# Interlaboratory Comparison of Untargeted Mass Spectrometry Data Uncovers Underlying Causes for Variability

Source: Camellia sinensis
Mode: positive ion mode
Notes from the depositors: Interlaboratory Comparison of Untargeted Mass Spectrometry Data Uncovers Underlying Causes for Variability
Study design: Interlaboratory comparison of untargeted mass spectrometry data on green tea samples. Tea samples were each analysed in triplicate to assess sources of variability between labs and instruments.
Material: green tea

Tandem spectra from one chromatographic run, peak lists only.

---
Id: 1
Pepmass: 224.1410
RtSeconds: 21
mz: [79.056, 93.070, 94.075, 97.969, 101.949, 121.064, 141.959, 165.055, 166.056, 167.914]
rel_int: [81, 327, 34, 121, 71, 217, 68, 999, 100, 49]

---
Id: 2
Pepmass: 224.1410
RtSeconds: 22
mz: [58.064, 79.056, 93.070, 119.049, 121.065, 146.998, 163.987, 165.055, 166.059, 166.959]
rel_int: [71, 72, 305, 50, 312, 74, 55, 999, 113, 166]

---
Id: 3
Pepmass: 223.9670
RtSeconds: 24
mz: [79.054, 93.071, 97.968, 119.051, 121.064, 163.980, 165.055, 166.060, 166.960, 182.903]
rel_int: [78, 352, 72, 57, 232, 135, 999, 119, 133, 97]

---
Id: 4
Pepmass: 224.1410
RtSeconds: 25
mz: [58.064, 60.082, 79.055, 91.055, 93.070, 94.073, 119.050, 121.065, 165.055, 166.059]
rel_int: [61, 35, 73, 38, 305, 56, 41, 323, 999, 123]

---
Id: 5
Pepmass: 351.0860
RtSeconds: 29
mz: [174.077, 208.060, 238.070, 256.081, 269.113, 281.115, 299.123, 317.134, 318.136, 335.146]
rel_int: [530, 585, 245, 284, 999, 154, 175, 788, 142, 176]

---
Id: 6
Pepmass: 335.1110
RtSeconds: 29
mz: [110.062, 112.076, 114.055, 175.109, 253.119, 254.120, 265.119, 283.129, 301.140, 319.149]
rel_int: [79, 136, 146, 67, 999, 150, 69, 83, 95, 128]

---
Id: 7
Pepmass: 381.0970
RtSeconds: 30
mz: [158.080, 175.108, 201.014, 221.095, 297.112, 297.143, 337.152, 337.167, 338.166, 347.136]
rel_int: [379, 270, 339, 264, 258, 282, 758, 999, 284, 357]

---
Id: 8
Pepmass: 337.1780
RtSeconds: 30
mz: [114.092, 158.082, 208.061, 238.071, 253.119, 256.082, 283.129, 301.140, 302.143, 319.150]
rel_int: [129, 681, 559, 252, 852, 245, 143, 999, 162, 174]

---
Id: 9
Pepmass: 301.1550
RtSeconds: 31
mz: [97.029, 114.092, 158.082, 159.084, 176.071, 194.081, 208.061, 238.071, 253.118, 256.081]
rel_int: [131, 304, 999, 85, 93, 167, 462, 176, 154, 138]

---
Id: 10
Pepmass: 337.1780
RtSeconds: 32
mz: [158.082, 208.061, 238.071, 253.119, 254.122, 256.082, 283.129, 301.140, 302.143, 319.150]
rel_int: [696, 561, 267, 883, 140, 257, 146, 999, 180, 182]

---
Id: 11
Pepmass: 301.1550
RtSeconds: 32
mz: [97.029, 114.092, 158.082, 176.071, 185.092, 194.082, 208.061, 238.070, 253.117, 256.084]
rel_int: [124, 348, 999, 117, 112, 172, 437, 145, 191, 151]

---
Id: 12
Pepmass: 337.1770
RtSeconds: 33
mz: [114.092, 158.082, 208.060, 238.071, 253.118, 256.082, 283.129, 301.140, 302.143, 319.150]
rel_int: [142, 656, 541, 264, 920, 235, 162, 999, 168, 190]

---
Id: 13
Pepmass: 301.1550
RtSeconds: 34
mz: [97.028, 114.092, 158.081, 185.091, 194.080, 208.061, 223.943, 238.075, 253.119, 256.080]
rel_int: [137, 422, 999, 194, 178, 513, 201, 184, 152, 126]

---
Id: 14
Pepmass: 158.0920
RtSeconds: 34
mz: [76.998, 79.022, 85.029, 86.004, 97.995, 98.992, 107.001, 107.999, 116.006, 130.087]
rel_int: [130, 103, 171, 141, 605, 87, 999, 153, 587, 289]

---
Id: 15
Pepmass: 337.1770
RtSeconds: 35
mz: [158.082, 208.061, 238.072, 253.119, 254.123, 256.081, 283.128, 301.140, 302.144, 319.149]
rel_int: [630, 508, 256, 894, 135, 276, 141, 999, 132, 183]

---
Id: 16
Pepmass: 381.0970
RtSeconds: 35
mz: [150.950, 191.955, 201.958, 218.968, 259.042, 270.971, 284.989, 288.984, 306.993, 340.970]
rel_int: [406, 198, 214, 167, 168, 537, 198, 269, 999, 184]

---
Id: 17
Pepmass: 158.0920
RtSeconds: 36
mz: [76.998, 79.021, 85.029, 86.004, 97.995, 107.001, 107.997, 114.987, 116.006, 130.087]
rel_int: [168, 96, 82, 190, 467, 999, 135, 87, 556, 136]

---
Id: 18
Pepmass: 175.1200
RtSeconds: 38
mz: [84.044, 86.003, 97.995, 107.000, 107.999, 116.006, 129.103, 130.050, 137.003, 158.082]
rel_int: [212, 139, 502, 999, 106, 740, 201, 106, 222, 726]

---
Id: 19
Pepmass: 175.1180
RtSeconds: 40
mz: [84.045, 86.004, 97.995, 107.001, 116.006, 129.102, 130.050, 134.958, 137.003, 158.081]
rel_int: [162, 107, 453, 999, 722, 104, 128, 119, 219, 658]

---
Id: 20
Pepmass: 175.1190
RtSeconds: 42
mz: [84.045, 129.103, 130.050, 130.087, 158.082, 158.119, 159.085]
rel_int: [322, 228, 165, 43, 999, 47, 93]

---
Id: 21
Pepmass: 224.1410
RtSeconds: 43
mz: [79.054, 93.071, 97.028, 119.051, 121.065, 146.996, 148.956, 165.055, 166.058, 213.053]
rel_int: [75, 307, 126, 57, 301, 51, 79, 999, 90, 51]

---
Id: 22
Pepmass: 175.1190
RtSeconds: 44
mz: [84.045, 97.995, 107.000, 116.006, 129.103, 130.050, 130.086, 158.082, 158.118, 159.085]
rel_int: [332, 21, 32, 24, 240, 169, 39, 999, 29, 97]

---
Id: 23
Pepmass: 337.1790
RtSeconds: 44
mz: [158.082, 208.061, 238.071, 253.119, 254.121, 256.082, 283.129, 301.140, 302.143, 319.150]
rel_int: [675, 548, 256, 874, 131, 238, 150, 999, 168, 183]

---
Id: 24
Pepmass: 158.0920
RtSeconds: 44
mz: [76.999, 85.029, 86.004, 97.995, 107.000, 107.999, 112.076, 116.006, 130.051, 130.087]
rel_int: [157, 481, 136, 522, 999, 126, 122, 589, 148, 635]

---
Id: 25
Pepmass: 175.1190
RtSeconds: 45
mz: [84.045, 97.994, 107.000, 116.006, 129.103, 130.050, 130.087, 137.002, 158.082, 159.084]
rel_int: [333, 129, 260, 184, 222, 187, 49, 63, 999, 109]

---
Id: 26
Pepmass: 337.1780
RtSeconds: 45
mz: [158.082, 208.061, 238.071, 253.119, 254.122, 256.082, 283.129, 301.140, 302.142, 319.150]
rel_int: [695, 568, 274, 900, 128, 256, 154, 999, 196, 211]

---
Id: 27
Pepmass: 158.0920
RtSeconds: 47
mz: [76.999, 79.021, 85.028, 86.004, 97.995, 107.001, 107.998, 116.006, 117.005, 130.086]
rel_int: [159, 126, 83, 118, 536, 999, 106, 674, 84, 116]

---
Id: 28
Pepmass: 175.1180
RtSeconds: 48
mz: [76.999, 84.045, 86.004, 97.995, 107.001, 116.006, 129.102, 130.051, 137.002, 158.082]
rel_int: [125, 425, 114, 532, 999, 799, 354, 181, 234, 995]

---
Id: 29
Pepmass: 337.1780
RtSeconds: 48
mz: [158.082, 179.964, 208.061, 238.070, 253.118, 254.120, 256.083, 301.140, 302.141, 319.151]
rel_int: [613, 165, 456, 212, 859, 182, 244, 999, 177, 199]

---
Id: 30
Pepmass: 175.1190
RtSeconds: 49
mz: [84.045, 97.994, 107.001, 107.999, 116.006, 129.103, 130.051, 134.958, 137.002, 158.082]
rel_int: [424, 525, 999, 155, 915, 232, 190, 187, 421, 860]

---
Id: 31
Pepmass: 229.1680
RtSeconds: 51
mz: [70.066, 132.941, 142.087, 150.952, 151.955, 152.949, 158.081, 170.080, 180.945, 210.955]
rel_int: [48, 101, 185, 999, 60, 126, 50, 42, 131, 103]

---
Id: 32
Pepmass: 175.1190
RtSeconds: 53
mz: [84.044, 86.004, 97.994, 107.001, 116.007, 129.103, 130.051, 134.956, 137.002, 158.081]
rel_int: [148, 140, 435, 999, 770, 114, 99, 136, 292, 425]

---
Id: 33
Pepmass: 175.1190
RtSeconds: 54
mz: [84.045, 86.003, 97.995, 107.001, 107.999, 116.006, 130.087, 134.958, 137.003, 158.082]
rel_int: [104, 146, 384, 999, 122, 581, 82, 110, 187, 307]

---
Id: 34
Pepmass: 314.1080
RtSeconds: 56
mz: [97.028, 136.062, 137.064, 143.017, 161.028, 164.057, 178.072, 179.039, 250.093, 296.081]
rel_int: [354, 999, 78, 42, 34, 57, 37, 37, 29, 97]

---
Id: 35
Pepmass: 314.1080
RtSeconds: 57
mz: [97.029, 136.062, 137.065, 143.015, 161.027, 164.057, 178.073, 179.038, 250.092, 296.082]
rel_int: [337, 999, 75, 41, 30, 55, 51, 46, 28, 82]

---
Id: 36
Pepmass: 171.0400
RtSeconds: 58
mz: [89.941, 96.961, 107.011, 109.029, 112.956, 127.040, 128.950, 130.967, 153.018, 158.082]
rel_int: [408, 731, 235, 475, 442, 485, 690, 337, 999, 584]

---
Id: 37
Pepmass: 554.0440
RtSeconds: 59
mz: [249.960, 288.983, 301.955, 302.960, 305.986, 306.993, 397.994, 399.001, 476.009, 477.013]
rel_int: [800, 262, 999, 512, 241, 523, 727, 689, 420, 230]

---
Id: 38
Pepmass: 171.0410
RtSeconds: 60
mz: [96.962, 107.013, 109.028, 112.957, 125.023, 127.039, 128.950, 130.966, 153.019, 158.082]
rel_int: [338, 315, 739, 248, 356, 479, 215, 218, 999, 224]

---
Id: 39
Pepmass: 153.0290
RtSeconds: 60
mz: [72.937, 79.018, 97.030, 97.995, 107.001, 107.014, 113.964, 116.005, 125.024, 150.953]
rel_int: [406, 303, 85, 85, 240, 86, 690, 161, 999, 84]

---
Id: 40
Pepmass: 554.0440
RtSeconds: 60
mz: [249.960, 284.952, 288.983, 301.954, 302.961, 305.986, 306.993, 397.993, 399.000, 476.006]
rel_int: [999, 241, 301, 933, 567, 260, 612, 592, 827, 311]

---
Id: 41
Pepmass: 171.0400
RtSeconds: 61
mz: [81.033, 89.940, 96.961, 107.012, 109.029, 125.024, 127.039, 130.967, 153.019, 158.081]
rel_int: [189, 154, 205, 313, 616, 353, 636, 165, 999, 170]

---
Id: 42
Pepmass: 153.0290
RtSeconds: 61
mz: [72.937, 79.019, 97.995, 107.000, 107.013, 113.964, 116.006, 125.024, 126.028, 150.951]
rel_int: [375, 348, 96, 128, 129, 838, 206, 999, 73, 92]

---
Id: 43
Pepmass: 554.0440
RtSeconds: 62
mz: [249.960, 284.951, 288.983, 301.955, 302.961, 305.986, 306.993, 397.993, 399.001, 476.009]
rel_int: [999, 242, 291, 874, 653, 291, 563, 668, 833, 340]

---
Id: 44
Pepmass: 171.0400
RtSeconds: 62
mz: [89.940, 96.961, 109.029, 112.957, 125.023, 127.039, 128.951, 130.967, 153.018, 158.082]
rel_int: [296, 413, 492, 244, 276, 405, 296, 383, 999, 275]

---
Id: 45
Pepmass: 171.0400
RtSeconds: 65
mz: [89.941, 96.961, 107.013, 109.029, 112.956, 125.024, 127.040, 128.952, 130.967, 153.018]
rel_int: [195, 259, 282, 474, 232, 218, 316, 175, 160, 999]

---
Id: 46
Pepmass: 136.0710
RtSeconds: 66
mz: [67.991, 76.998, 79.020, 86.002, 97.996, 98.961, 107.000, 107.050, 116.006, 119.034]
rel_int: [233, 300, 74, 398, 593, 407, 928, 100, 999, 180]

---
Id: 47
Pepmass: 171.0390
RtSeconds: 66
mz: [89.941, 96.961, 107.013, 109.029, 112.956, 125.023, 127.038, 128.951, 130.967, 153.019]
rel_int: [427, 567, 352, 653, 395, 396, 553, 517, 449, 999]

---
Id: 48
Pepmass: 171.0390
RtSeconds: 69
mz: [89.940, 96.962, 109.029, 112.957, 125.024, 127.041, 128.952, 130.967, 153.019, 158.082]
rel_int: [870, 999, 314, 796, 164, 227, 794, 807, 675, 445]

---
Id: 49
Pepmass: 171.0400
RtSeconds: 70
mz: [89.940, 96.962, 109.026, 112.957, 127.036, 128.950, 130.967, 131.931, 153.017, 158.082]
rel_int: [673, 999, 116, 716, 145, 738, 838, 149, 401, 378]

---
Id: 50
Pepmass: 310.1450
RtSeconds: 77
mz: [120.082, 132.082, 166.087, 178.088, 230.917, 232.909, 246.111, 264.123, 292.118, 293.121]
rel_int: [295, 208, 466, 167, 300, 181, 222, 730, 999, 184]

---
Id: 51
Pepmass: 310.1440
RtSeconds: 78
mz: [120.081, 132.080, 166.087, 178.087, 230.916, 232.910, 246.113, 264.122, 292.118, 293.122]
rel_int: [317, 283, 418, 254, 435, 221, 247, 819, 999, 188]

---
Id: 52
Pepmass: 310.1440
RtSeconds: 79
mz: [120.081, 132.082, 161.065, 166.087, 230.916, 232.911, 244.091, 264.124, 265.127, 292.117]
rel_int: [323, 117, 118, 336, 414, 250, 125, 633, 130, 999]

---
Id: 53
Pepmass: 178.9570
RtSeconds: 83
mz: [97.969, 97.995, 98.962, 107.002, 108.997, 116.007, 120.989, 134.956, 139.001, 141.956]
rel_int: [781, 264, 139, 760, 149, 765, 140, 274, 999, 252]

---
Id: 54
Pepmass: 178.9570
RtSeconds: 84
mz: [76.999, 86.005, 97.969, 97.995, 107.002, 108.994, 116.006, 120.990, 134.957, 139.001]
rel_int: [228, 175, 905, 575, 840, 194, 590, 260, 933, 999]

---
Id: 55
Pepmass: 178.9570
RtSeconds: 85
mz: [97.969, 97.996, 107.001, 116.007, 120.990, 134.957, 139.001, 140.995, 141.960, 165.019]
rel_int: [759, 338, 529, 648, 191, 507, 999, 135, 301, 205]

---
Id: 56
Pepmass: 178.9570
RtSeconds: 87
mz: [84.961, 97.969, 97.995, 98.961, 107.001, 108.001, 116.006, 134.956, 139.001, 141.957]
rel_int: [260, 924, 367, 212, 899, 198, 957, 513, 999, 301]

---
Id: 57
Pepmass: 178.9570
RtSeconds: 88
mz: [97.970, 97.994, 107.000, 116.005, 134.957, 137.083, 138.066, 139.001, 141.960, 163.062]
rel_int: [872, 512, 999, 756, 605, 354, 370, 915, 410, 714]

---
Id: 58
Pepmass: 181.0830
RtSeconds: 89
mz: [96.057, 97.969, 108.056, 110.072, 135.067, 137.083, 138.067, 139.070, 163.062, 164.063]
rel_int: [58, 145, 122, 164, 193, 431, 713, 62, 999, 121]

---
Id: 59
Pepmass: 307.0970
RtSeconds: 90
mz: [139.040, 140.043, 151.040, 163.040, 181.050, 195.066, 205.990, 230.919, 233.983, 251.994]
rel_int: [999, 89, 69, 116, 94, 35, 38, 111, 37, 146]

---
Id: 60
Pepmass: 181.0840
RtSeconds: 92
mz: [97.969, 108.057, 110.072, 135.067, 137.083, 138.067, 141.959, 163.037, 163.061, 164.064]
rel_int: [166, 120, 179, 207, 436, 824, 75, 68, 999, 86]

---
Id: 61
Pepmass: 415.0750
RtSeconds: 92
mz: [139.038, 177.053, 205.049, 250.107, 251.107, 262.115, 327.084, 332.965, 400.142, 401.144]
rel_int: [62, 83, 432, 999, 74, 112, 155, 77, 193, 71]

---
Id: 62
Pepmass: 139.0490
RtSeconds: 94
mz: [76.998, 79.021, 86.004, 98.962, 100.958, 102.013, 107.001, 111.046, 116.005, 121.030]
rel_int: [421, 237, 480, 999, 305, 493, 250, 448, 274, 257]

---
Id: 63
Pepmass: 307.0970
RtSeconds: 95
mz: [123.045, 139.040, 140.044, 151.040, 163.040, 169.050, 181.050, 200.909, 223.060, 230.918]
rel_int: [30, 999, 84, 76, 116, 37, 111, 33, 39, 394]

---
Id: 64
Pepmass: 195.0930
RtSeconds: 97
mz: [72.937, 110.071, 113.964, 115.939, 118.926, 133.949, 134.957, 135.045, 138.067, 139.070]
rel_int: [69, 84, 277, 50, 214, 340, 192, 128, 999, 61]

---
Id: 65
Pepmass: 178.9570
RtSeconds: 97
mz: [97.970, 97.995, 98.963, 107.001, 116.006, 120.989, 134.958, 139.001, 141.960, 163.061]
rel_int: [999, 409, 312, 896, 761, 388, 267, 967, 380, 254]

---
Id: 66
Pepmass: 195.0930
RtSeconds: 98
mz: [72.938, 113.964, 115.938, 118.925, 119.016, 133.949, 134.955, 135.044, 138.067, 139.069]
rel_int: [82, 269, 66, 152, 48, 315, 163, 77, 999, 59]

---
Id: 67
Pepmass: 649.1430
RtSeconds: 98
mz: [313.037, 437.084, 463.066, 464.069, 480.067, 481.076, 482.080, 483.084, 631.109, 632.111]
rel_int: [149, 24, 96, 30, 31, 999, 251, 48, 99, 27]

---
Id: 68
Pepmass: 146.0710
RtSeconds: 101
mz: [79.021, 91.054, 105.981, 108.018, 114.987, 114.995, 115.984, 118.066, 123.994, 134.921]
rel_int: [282, 300, 420, 196, 799, 199, 196, 999, 218, 621]

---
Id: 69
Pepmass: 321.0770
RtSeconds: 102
mz: [125.023, 139.040, 140.043, 151.039, 155.034, 183.028, 257.043, 275.054, 303.050, 305.065]
rel_int: [93, 999, 100, 144, 127, 162, 95, 154, 138, 324]

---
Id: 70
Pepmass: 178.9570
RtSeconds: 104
mz: [97.969, 97.994, 98.963, 107.000, 116.005, 120.989, 124.052, 134.958, 139.001, 141.961]
rel_int: [398, 284, 82, 252, 130, 92, 999, 103, 371, 141]

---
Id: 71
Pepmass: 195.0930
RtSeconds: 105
mz: [72.938, 110.073, 113.965, 115.938, 118.925, 133.948, 134.956, 135.044, 138.067, 139.072]
rel_int: [79, 57, 301, 44, 204, 301, 163, 71, 999, 63]

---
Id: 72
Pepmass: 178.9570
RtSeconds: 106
mz: [97.969, 97.995, 98.960, 107.002, 116.006, 120.990, 124.051, 134.956, 139.001, 141.959]
rel_int: [368, 71, 63, 249, 172, 71, 999, 80, 367, 96]

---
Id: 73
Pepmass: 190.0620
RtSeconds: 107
mz: [61.011, 102.930, 132.942, 135.928, 144.045, 145.046, 150.952, 162.057, 172.039, 175.039]
rel_int: [117, 196, 420, 231, 962, 151, 999, 153, 376, 134]

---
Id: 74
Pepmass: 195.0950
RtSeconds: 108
mz: [72.937, 110.072, 113.964, 115.939, 118.925, 133.949, 134.955, 135.044, 138.067, 139.071]
rel_int: [82, 83, 256, 75, 181, 301, 125, 131, 999, 82]

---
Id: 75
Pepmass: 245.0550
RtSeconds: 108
mz: [149.942, 150.951, 162.971, 167.955, 168.917, 168.957, 169.949, 170.915, 179.936, 219.066]
rel_int: [278, 142, 64, 999, 583, 56, 54, 169, 79, 61]

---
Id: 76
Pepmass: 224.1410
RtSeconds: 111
mz: [79.055, 93.070, 97.969, 101.951, 119.049, 121.065, 133.948, 148.954, 165.055, 166.057]
rel_int: [137, 195, 92, 95, 55, 251, 54, 41, 999, 133]

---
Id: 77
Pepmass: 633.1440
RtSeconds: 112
mz: [153.018, 267.048, 295.044, 313.055, 314.056, 463.079, 465.082, 466.085, 481.077, 482.080]
rel_int: [46, 61, 128, 999, 150, 139, 565, 162, 544, 147]

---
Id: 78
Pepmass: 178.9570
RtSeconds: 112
mz: [97.969, 98.962, 107.000, 116.006, 117.003, 120.989, 134.958, 135.046, 139.001, 141.958]
rel_int: [999, 179, 373, 406, 83, 190, 204, 94, 579, 390]

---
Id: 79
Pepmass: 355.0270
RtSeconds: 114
mz: [139.039, 145.042, 150.955, 163.039, 164.967, 205.054, 276.975, 314.929, 314.995, 317.981]
rel_int: [999, 320, 270, 400, 877, 249, 257, 312, 492, 565]

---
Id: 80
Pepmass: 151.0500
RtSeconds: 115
mz: [72.937, 105.034, 107.051, 113.965, 123.045, 124.047, 125.059, 133.029, 134.031, 135.045]
rel_int: [333, 69, 94, 691, 999, 51, 63, 470, 69, 82]

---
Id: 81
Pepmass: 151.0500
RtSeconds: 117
mz: [70.942, 70.957, 72.937, 111.969, 112.966, 113.965, 123.045, 124.048, 133.028, 135.047]
rel_int: [31, 53, 528, 82, 32, 999, 290, 47, 124, 36]

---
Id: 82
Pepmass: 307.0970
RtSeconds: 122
mz: [139.040, 140.043, 151.040, 163.040, 169.050, 177.056, 181.049, 221.983, 223.057, 230.916]
rel_int: [999, 89, 65, 112, 37, 72, 146, 44, 26, 131]

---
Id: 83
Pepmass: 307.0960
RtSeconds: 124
mz: [112.075, 139.040, 140.042, 147.042, 151.040, 163.040, 181.051, 195.064, 230.918, 269.014]
rel_int: [29, 999, 93, 38, 59, 112, 105, 28, 199, 33]

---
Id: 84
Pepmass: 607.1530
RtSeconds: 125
mz: [139.039, 165.018, 179.034, 221.037, 233.045, 251.053, 269.066, 270.068, 287.076, 289.073]
rel_int: [66, 97, 54, 36, 64, 86, 999, 164, 176, 39]

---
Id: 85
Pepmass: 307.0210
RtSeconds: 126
mz: [112.076, 113.079, 139.040, 166.085, 182.049, 196.029, 214.076, 228.053, 230.917, 293.118]
rel_int: [999, 82, 932, 168, 227, 87, 625, 93, 115, 86]

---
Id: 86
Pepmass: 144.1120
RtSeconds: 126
mz: [71.050, 84.045, 84.081, 99.044, 112.077, 112.107, 113.079]
rel_int: [142, 221, 299, 32, 999, 27, 82]

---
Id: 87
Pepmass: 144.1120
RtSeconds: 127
mz: [71.049, 84.045, 84.081, 99.044, 112.076, 113.080, 119.050]
rel_int: [158, 239, 302, 34, 999, 91, 42]

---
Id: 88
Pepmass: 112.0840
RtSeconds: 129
mz: [68.049, 72.045, 72.939, 79.020, 81.043, 84.044, 85.049, 89.038, 95.023]
rel_int: [47, 28, 133, 67, 42, 999, 43, 150, 51]

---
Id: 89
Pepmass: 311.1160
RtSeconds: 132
mz: [150.950, 156.030, 163.041, 165.941, 194.080, 195.035, 195.934, 214.063, 230.912, 251.023]
rel_int: [173, 228, 155, 122, 999, 167, 214, 118, 128, 284]

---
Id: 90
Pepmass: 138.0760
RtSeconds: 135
mz: [69.045, 83.061, 86.004, 98.962, 98.985, 106.999, 109.039, 110.071, 111.076, 123.043]
rel_int: [117, 379, 162, 474, 118, 113, 236, 999, 107, 247]

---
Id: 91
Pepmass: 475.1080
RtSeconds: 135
mz: [139.039, 151.040, 153.019, 155.035, 179.034, 277.073, 305.066, 306.069, 309.112, 323.077]
rel_int: [127, 117, 349, 117, 29, 82, 999, 190, 55, 69]

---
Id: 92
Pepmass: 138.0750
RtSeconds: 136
mz: [69.044, 76.998, 83.061, 86.005, 98.962, 100.957, 109.039, 110.072, 111.045, 123.044]
rel_int: [122, 229, 158, 224, 569, 134, 117, 999, 142, 199]

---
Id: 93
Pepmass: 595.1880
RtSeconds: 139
mz: [379.081, 409.091, 427.103, 439.102, 457.113, 475.123, 511.125, 541.135, 559.146, 577.156]
rel_int: [291, 281, 294, 278, 999, 301, 270, 306, 367, 364]

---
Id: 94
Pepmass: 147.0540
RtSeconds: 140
mz: [91.055, 92.058, 119.050, 120.053]
rel_int: [391, 30, 999, 93]

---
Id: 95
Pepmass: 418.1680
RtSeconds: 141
mz: [177.055, 205.050, 250.108, 251.111, 262.108, 274.107, 327.086, 355.083, 400.139, 401.142]
rel_int: [34, 180, 999, 154, 110, 33, 64, 45, 132, 38]

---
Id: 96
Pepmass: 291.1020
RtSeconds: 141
mz: [123.045, 124.048, 139.040, 139.074, 140.043, 147.045, 151.039, 165.055, 207.066, 273.076]
rel_int: [434, 36, 999, 32, 82, 165, 31, 215, 152, 29]

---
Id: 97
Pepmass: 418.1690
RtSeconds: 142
mz: [139.040, 205.051, 250.108, 251.112, 262.108, 274.107, 327.087, 355.081, 400.140, 401.143]
rel_int: [59, 176, 999, 162, 184, 54, 112, 70, 218, 45]

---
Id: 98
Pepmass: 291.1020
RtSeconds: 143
mz: [123.045, 124.049, 139.040, 139.074, 140.043, 147.045, 151.040, 165.056, 207.067, 249.077]
rel_int: [452, 35, 999, 46, 81, 162, 31, 212, 156, 28]

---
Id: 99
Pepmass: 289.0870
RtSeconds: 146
mz: [123.044, 139.040, 140.043, 147.045, 151.038, 163.040, 165.055, 179.071, 205.050, 271.061]
rel_int: [121, 999, 80, 46, 62, 115, 55, 46, 111, 37]

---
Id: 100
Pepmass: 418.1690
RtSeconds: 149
mz: [139.040, 205.050, 250.108, 251.110, 262.108, 274.108, 327.087, 355.081, 400.140, 401.143]
rel_int: [125, 208, 999, 139, 422, 175, 272, 198, 513, 116]
